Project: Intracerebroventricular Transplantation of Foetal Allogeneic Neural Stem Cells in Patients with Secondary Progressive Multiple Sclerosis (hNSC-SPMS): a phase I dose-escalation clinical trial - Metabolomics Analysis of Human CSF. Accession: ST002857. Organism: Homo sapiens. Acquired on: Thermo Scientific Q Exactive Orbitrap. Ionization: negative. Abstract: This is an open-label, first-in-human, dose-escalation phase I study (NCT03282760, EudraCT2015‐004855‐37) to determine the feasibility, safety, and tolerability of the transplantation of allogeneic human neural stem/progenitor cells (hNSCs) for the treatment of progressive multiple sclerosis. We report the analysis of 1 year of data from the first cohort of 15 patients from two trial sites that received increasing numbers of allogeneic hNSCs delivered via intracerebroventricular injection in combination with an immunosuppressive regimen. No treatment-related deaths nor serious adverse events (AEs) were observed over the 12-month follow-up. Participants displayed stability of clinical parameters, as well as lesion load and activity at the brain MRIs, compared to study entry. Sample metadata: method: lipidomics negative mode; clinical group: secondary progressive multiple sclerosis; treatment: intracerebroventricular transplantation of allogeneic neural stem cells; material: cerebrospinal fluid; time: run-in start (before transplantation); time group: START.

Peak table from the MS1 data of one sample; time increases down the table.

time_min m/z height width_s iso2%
2.65 155.0815 4.7e4 4 -
2.65 207.1133 4.3e4 4 -
2.66 283.0292 6.3e4 4 -
2.66 153.1022 6.2e4 12 -
2.66 269.1512 5.3e4 4 -
2.67 526.1099 6.2e4 9 -
2.67 126.9038 3.8e4 4 -
2.68 1061.1862 7.3e4 3 -
2.68 429.0203 6.6e4 5 -
2.68 279.2335 6.5e4 4 -
2.68 139.0864 4.8e4 11 -
2.68 199.1331 3.9e4 6 -
2.69 699.0765 9.2e4 3 -
2.70 1003.2151 1.2e5 4 -
2.70 583.1388 1.1e5 10 -
2.70 1000.2579 1.0e5 5 -
2.70 305.9641 9.6e4 3 -
2.70 656.1245 8.8e4 5 -
2.70 188.1288 4.0e4 6 -
2.71 333.1382 1.1e5 14 -
2.71 1078.2545 9.8e4 4 -
2.71 506.0505 9.2e4 4 -
2.71 656.4264 6.4e4 6 -
2.71 159.9747 4.9e4 23 -
2.73 655.4223 9.1e4 8 -
2.73 434.0118 6.0e4 9 -
2.74 585.0995 1.1e5 4 -
2.74 803.1061 1.1e5 8 -
2.74 375.0597 5.9e4 9 -
2.76 179.9040 1.1e5 15 -
2.76 430.0176 7.9e4 11 -
2.76 173.0242 6.0e4 9 -
2.78 1062.1858 1.2e5 7 -
2.78 217.0388 9.4e4 14 -
2.78 755.1325 1.0e5 10 -
2.78 407.2653 7.9e4 12 -
2.78 171.1018 3.8e4 13 -
2.80 759.0435 9.9e4 2 -
2.81 167.0816 4.4e4 6 -
2.82 311.2955 9.9e4 5 -
2.82 227.0290 7.5e4 4 -
2.83 146.9648 8.1e4 34 -
2.84 165.2610 9.7e4 11 -
2.84 511.1171 8.7e4 8 -
2.84 297.5812 7.2e4 5 -
2.84 355.0211 7.1e4 4 -
2.85 179.0557 1.0e5 13 -
2.85 432.0882 6.3e4 4 -
2.88 551.1476 1.1e5 18 -
2.88 313.6567 1.0e5 8 -
2.88 154.0864 9.6e4 70 -
2.88 312.4995 8.0e4 9 -
2.88 164.8180 7.5e4 10 -
2.88 169.0973 6.6e4 15 -
2.88 148.8188 5.2e4 10 -
2.88 296.5128 5.1e4 8 -
2.90 355.0329 1.0e5 10 -
2.90 143.0451 8.8e4 6 -
2.90 339.9913 8.3e4 7 -
2.90 316.0579 8.0e4 8 -
2.90 264.9834 7.3e4 9 -
2.90 157.0972 5.4e4 13 -
2.92 469.0878 1.1e5 7 -
2.92 531.1362 7.9e4 8 -
2.92 407.2652 7.6e4 12 -
2.92 226.9868 7.1e4 21 -
2.94 1117.2113 1.1e5 6 -
2.94 669.1744 7.6e4 9 -
2.94 149.1981 5.8e4 10 -
2.94 152.0049 5.6e4 5 -
2.95 226.0288 9.2e4 10 -
2.95 269.1510 5.2e4 5 -
2.95 190.0980 3.5e4 38 -
2.97 243.0534 5.5e4 5 -
2.97 441.2533 4.1e4 5 -
2.99 613.0760 7.8e4 5 -
2.99 339.3265 5.0e4 4 -
2.99 163.0868 4.4e4 40 -
2.99 735.0644 4.4e4 10 -
2.99 201.9354 4.1e4 4 -
3.00 425.2770 6.8e4 4 -
3.00 806.1041 5.7e4 20 -
3.00 641.0148 4.3e4 9 -
3.00 286.1665 4.1e4 35 -
3.00 535.1543 3.2e4 3 -
3.00 224.1288 2.7e4 4 -
3.00 655.0666 8.2e4 5 -
3.00 598.0793 4.5e4 4 -
3.00 756.1331 4.0e4 2 -
3.00 193.0976 3.4e4 3 -
3.01 657.0682 6.2e4 5 -
3.01 376.0424 5.3e4 7 -
3.01 895.4039 5.2e4 4 -
3.01 710.1650 4.6e4 6 -
3.01 212.1290 4.6e4 43 -
3.01 538.1331 4.6e4 6 -
3.01 254.0747 4.3e4 4 -
3.01 642.1079 4.2e4 8 -
3.01 222.0484 3.2e4 4 -
3.01 433.0296 2.7e4 7 -
3.03 1148.2756 8.9e4 4 -
3.03 415.0926 7.9e4 9 -
3.03 414.9975 5.3e4 6 -
3.03 703.1437 5.1e4 4 -
3.03 699.1490 4.8e4 7 -
3.03 693.1237 4.4e4 5 -
3.03 317.0187 3.5e4 6 -
3.03 714.0559 3.3e4 14 -
3.03 539.0931 9.5e4 7 -
3.03 589.0701 9.3e4 6 -
3.03 453.0377 8.6e4 6 -
3.03 274.9720 7.9e4 5 -
3.03 771.1163 7.5e4 9 -
3.03 1147.2779 7.4e4 3 -
3.03 232.9243 7.0e4 6 -
3.03 389.0581 6.7e4 5 -
3.03 657.1402 6.0e4 5 -
3.03 725.1263 5.6e4 3 -
3.03 773.1152 5.5e4 8 -
3.03 1207.2522 4.5e4 4 -
3.03 163.0607 4.4e4 9 -
3.03 681.1503 4.3e4 6 -
3.03 211.0635 3.7e4 9 -
3.03 1357.2754 3.6e4 5 -
3.05 522.3245 1.1e5 8 -
3.05 165.2610 6.5e4 5 -
3.05 658.1397 6.3e4 4 -
3.05 210.0661 5.4e4 9 -
3.05 397.3326 5.3e4 7 -
3.05 242.0606 4.7e4 4 -
3.05 222.6840 3.8e4 9 -
3.05 139.0866 3.4e4 48 -
3.05 149.1983 3.3e4 5 -
3.05 193.0351 3.0e4 8 -
3.06 403.0925 1.2e5 10 -
3.06 823.1161 1.1e5 9 43
3.06 734.0652 1.0e5 10 -
3.06 1345.2078 8.1e4 3 -
3.06 491.9983 6.7e4 9 -
3.06 389.0947 6.2e4 5 -
3.06 492.9959 5.7e4 8 -
3.06 508.0492 4.7e4 11 -
3.06 306.9613 4.3e4 5 -
3.06 718.1061 4.2e4 3 -
3.06 698.1667 4.0e4 8 -
3.06 885.1138 3.5e4 9 -
3.06 819.1369 2.9e4 4 -
3.07 831.0829 8.0e4 7 53
3.07 753.1038 5.8e4 3 -
3.07 641.1073 5.3e4 9 -
3.07 686.1729 4.2e4 5 -
3.07 1208.2469 3.8e4 6 -
3.07 807.1026 3.4e4 4 -
3.07 353.3432 3.0e4 5 -
3.08 755.1329 8.4e4 5 -
3.08 749.1683 5.6e4 6 -
3.08 221.1293 3.7e4 38 -
3.08 177.1026 1.7e4 37 -
3.09 297.2800 4.0e4 6 -
3.09 236.1403 3.2e4 39 -
3.09 239.4450 3.0e4 9 -
3.10 226.1445 3.5e4 49 -
3.10 193.0978 2.7e4 39 -
3.11 816.5760 1.7e4 3 -
3.12 161.0712 1.8e4 25 -
3.12 729.1422 1.2e5 5 50
3.12 500.0905 3.0e4 14 -
3.12 715.1260 2.2e4 3 -
3.12 164.0708 1.4e4 6 -
3.13 686.1165 1.1e5 14 -
3.13 798.1281 9.4e4 7 -
3.13 721.1279 8.6e4 4 97
3.13 685.1493 3.1e4 2 75
3.13 688.1142 3.1e4 6 -
3.13 157.0610 2.9e4 79 -
3.13 204.1140 2.0e4 27 -
3.13 870.1677 1.9e4 4 -
3.13 262.1563 1.9e4 33 -
3.13 210.1245 1.8e4 40 -
3.13 325.3114 1.6e4 3 -
3.14 283.1666 1.0e5 48 -
3.14 669.1752 4.3e4 12 -
3.14 387.0614 4.0e4 6 -
3.14 833.1913 2.9e4 6 -
3.14 921.1335 2.0e4 5 -
3.14 869.1678 1.9e4 4 -
3.14 819.1386 1.9e4 4 -
3.14 219.1136 1.9e4 25 -
3.15 327.0944 4.1e4 4 -
3.15 661.1257 2.9e4 5 -
3.15 729.0880 1.9e4 4 -
3.15 835.1889 1.9e4 5 -
3.15 815.1801 1.6e4 2 -
3.15 625.1493 7.2e4 6 39
3.15 688.1465 3.3e4 6 -
3.15 463.0607 3.3e4 3 -
3.15 954.1245 2.3e4 7 -
3.15 953.1234 2.1e4 10 -
3.15 663.1236 2.0e4 3 -
3.15 657.1590 1.7e4 3 -
3.15 233.1294 1.1e4 3 -
3.16 915.6001 3.5e4 3 -
3.16 130.0400 2.4e4 38 -
3.16 656.1592 2.1e4 7 -
3.16 220.1092 1.5e4 36 -
3.17 579.0705 1.1e5 14 -
3.17 887.1125 1.3e4 5 -
3.18 824.1467 9.5e4 6 68
3.18 337.3117 8.6e4 5 -
3.18 580.0709 6.8e4 9 -
3.18 761.1504 5.5e4 4 57
3.18 670.1762 2.6e4 6 -
3.18 647.1308 2.4e4 5 -
3.18 819.5955 1.7e4 5 -
3.18 259.1221 1.4e4 28 -
3.18 730.0894 1.2e4 3 -
3.18 799.1257 1.0e5 7 37
3.18 425.3638 3.1e4 9 -
3.18 381.3741 1.9e4 4 -
3.19 727.1089 2.2e4 13 -
3.20 205.0978 1.6e4 28 -
3.20 135.0553 1.4e4 23 -
3.20 653.1447 2.3e4 10 -
3.20 338.3151 2.2e4 6 -
3.20 210.1132 1.9e4 45 -
3.21 521.1015 6.1e4 5 -
3.21 789.1463 5.5e4 5 -
3.21 749.1356 4.0e4 5 -
3.21 656.0904 2.3e4 6 -
3.21 173.1176 1.2e4 3 -
3.21 162.0664 1.1e4 13 -
3.22 790.1449 6.2e4 4 51
3.22 439.3794 2.4e4 7 -
3.23 237.1244 1.3e4 43 -
3.24 857.0943 8.0e4 8 86
3.24 325.3115 2.6e4 7 -
3.24 655.0903 4.9e4 6 -
3.24 827.1751 2.9e4 7 -
3.24 869.1882 2.6e4 3 -
3.24 868.1882 2.5e4 4 -
3.24 867.1879 2.5e4 4 -
3.24 177.9676 2.0e4 28 -
3.24 877.2171 1.9e4 3 -
3.24 223.1082 1.6e4 4 -
3.24 825.1124 1.5e4 3 -
3.25 894.2060 4.4e4 3 51
3.25 835.1337 1.5e4 6 -
3.25 417.3229 1.2e4 4 -
3.25 759.5667 1.2e4 3 -
3.26 956.1551 5.6e4 7 85
3.26 713.0531 3.2e4 6 -
3.26 241.1560 1.8e4 36 -
3.26 188.0824 1.6e4 25 -
3.26 213.1242 1.6e4 38 -
3.26 715.0530 1.5e4 3 -
3.26 242.0608 9.4e3 3 -
3.26 929.1333 2.9e4 6 108
3.26 211.1337 1.2e4 7 -
3.26 147.0554 1.1e4 25 -
3.27 473.2184 1.0e4 6 -
3.28 239.4453 1.3e4 4 -
3.28 223.1198 1.2e4 6 -
3.28 152.0819 1.2e4 5 -
3.29 784.1122 2.1e4 7 -
3.29 829.1740 1.9e4 6 -
3.29 150.0551 1.3e4 31 -
3.29 182.1180 1.0e4 4 -
3.30 207.1135 3.6e4 62 -
3.30 194.9814 2.7e4 27 -
3.30 174.0013 2.4e4 69 -
3.30 265.1561 1.8e4 31 -
3.30 164.0709 1.6e4 32 -
3.30 341.2086 1.4e4 19 -
3.30 125.0709 1.4e4 37 -
3.30 381.0100 1.2e4 14 -
3.30 346.0014 9.3e3 4 -
3.31 339.3271 6.2e4 6 -
3.31 730.1787 6.0e4 5 -
3.31 441.0180 1.8e4 24 -
3.31 272.1509 1.5e4 24 -
3.31 175.0870 1.3e4 38 -
3.31 243.0535 1.1e4 4 -
3.31 238.1561 9.9e3 11 -
3.32 731.1776 4.7e4 4 -
3.32 344.0390 3.9e4 27 -
3.32 453.3955 1.8e4 8 -
3.32 141.0523 1.3e4 8 -
3.32 330.0235 1.2e4 18 -
3.32 316.9794 1.2e4 4 -
3.32 181.0976 5.4e4 58 -
3.32 365.0321 2.4e4 21 -
3.32 767.2065 1.8e4 6 -
3.32 234.1249 1.7e4 29 -
3.32 615.1617 1.6e4 5 -
3.32 393.9632 1.6e4 30 -
3.32 165.1025 1.6e4 76 -
3.32 209.0930 1.5e4 46 -
3.32 267.1355 1.4e4 7 -
3.32 233.1296 1.1e4 7 -
3.32 189.1027 1.1e4 4 -
3.33 237.9924 2.9e4 26 -
3.33 563.1304 2.0e4 8 -
3.33 400.9989 1.4e4 18 -
3.33 304.9794 1.2e4 10 -
3.33 156.9801 1.2e4 30 -
3.33 331.0198 1.1e4 15 -
3.33 543.1207 1.0e4 4 -
3.34 283.0290 9.7e4 26 -
3.34 329.0220 3.9e4 23 -
3.34 761.5847 3.3e4 4 -
3.34 345.0345 3.3e4 25 -
3.34 361.0122 2.1e4 28 -
3.34 172.9935 1.9e4 24 -
3.34 425.0407 1.9e4 20 -
3.34 267.1718 1.7e4 31 -
3.34 227.1401 1.6e4 38 -
3.34 215.0927 9.8e3 4 -
3.34 299.0066 4.8e4 28 -
3.34 379.0041 2.3e4 26 -
3.34 271.9410 1.9e4 27 -
3.34 392.9658 1.7e4 21 -
3.34 242.1399 1.4e4 32 -
3.34 200.1287 1.3e4 63 -
3.34 185.0814 1.0e4 6 -
3.35 377.9856 2.4e4 23 -
3.35 199.1085 1.3e4 45 -
3.35 194.1182 1.2e4 21 -
3.35 281.1511 1.1e4 2 -
3.35 211.9190 1.1e4 8 -
3.36 344.9994 4.4e4 29 -
3.36 353.3431 3.8e4 6 -
3.36 171.1132 3.3e4 81 -
3.36 189.0069 2.7e4 30 -
3.36 790.5624 2.2e4 3 -
3.36 254.9486 1.7e4 25 -
3.36 330.9839 1.4e4 19 -
3.36 146.0813 1.1e4 59 -
3.36 180.0773 1.1e4 4 -
3.36 142.0863 1.0e4 13 -
3.36 386.9835 9.2e3 4 -
3.37 269.0134 3.3e4 20 -
3.37 191.9834 3.0e4 47 -
3.37 167.0899 1.9e4 32 -
3.37 815.1804 1.6e4 7 -
3.37 647.1305 1.4e4 51 -
3.37 198.1244 1.3e4 32 -
3.37 833.1909 3.7e4 6 71
3.37 840.5775 3.5e4 4 -
3.37 816.5769 3.3e4 4 -
3.37 869.1675 2.8e4 7 87
3.37 284.9910 1.8e4 24 -
3.37 534.3551 1.6e4 25 -
3.37 346.0123 1.2e4 22 -
3.37 208.0976 9.4e3 6 -
3.38 222.6791 3.6e4 7 -
3.38 896.1918 2.4e4 4 77
3.38 237.0289 2.2e4 30 -
3.38 460.0791 1.7e4 5 -
3.38 238.6723 1.1e4 5 -
3.38 315.0064 1.1e4 5 -
3.39 376.9880 3.0e4 27 -
3.39 229.9296 1.6e4 28 -
3.39 244.1555 1.4e4 73 -
3.39 317.9771 1.4e4 16 -
3.39 182.1180 1.0e4 4 -
3.39 245.1509 1.0e4 25 -
3.40 223.3755 5.0e4 6 -
3.40 524.1125 2.0e4 23 -
3.40 201.3223 1.8e4 5 -
3.40 285.0268 1.6e4 26 -
3.40 842.5909 1.5e4 3 -
3.40 239.4451 1.5e4 6 -
3.40 360.9772 1.3e4 22 -
3.40 473.2187 1.2e4 3 -
3.40 165.2612 1.0e4 3 -
3.40 143.9904 9.5e3 3 -
3.40 222.9770 3.8e4 25 -
3.40 238.9899 3.5e4 29 -
3.40 318.9944 2.6e4 26 -
3.40 205.9614 1.7e4 27 -
3.40 394.9820 1.5e4 26 -
3.40 364.9887 1.4e4 15 -
3.40 241.1194 1.3e4 60 -
3.40 196.1087 1.3e4 25 -
3.40 182.0929 1.2e4 7 -
3.40 148.0507 1.1e4 8 -
3.40 217.3365 1.1e4 4 -
3.40 129.0546 9.1e3 4 -
3.41 378.9845 1.7e4 27 -
3.41 231.0905 1.3e4 27 -
3.41 190.9855 1.3e4 18 -
3.41 255.1719 1.0e4 21 -
3.42 367.3586 6.5e4 5 -
3.42 533.3527 3.9e4 23 -
3.42 206.0932 1.5e4 68 -
3.42 223.1201 1.1e4 11 -
3.42 188.0099 1.9e4 29 -
3.42 596.1016 1.3e4 11 -
3.42 427.0028 9.1e3 4 -
3.43 243.9532 1.7e4 32 -
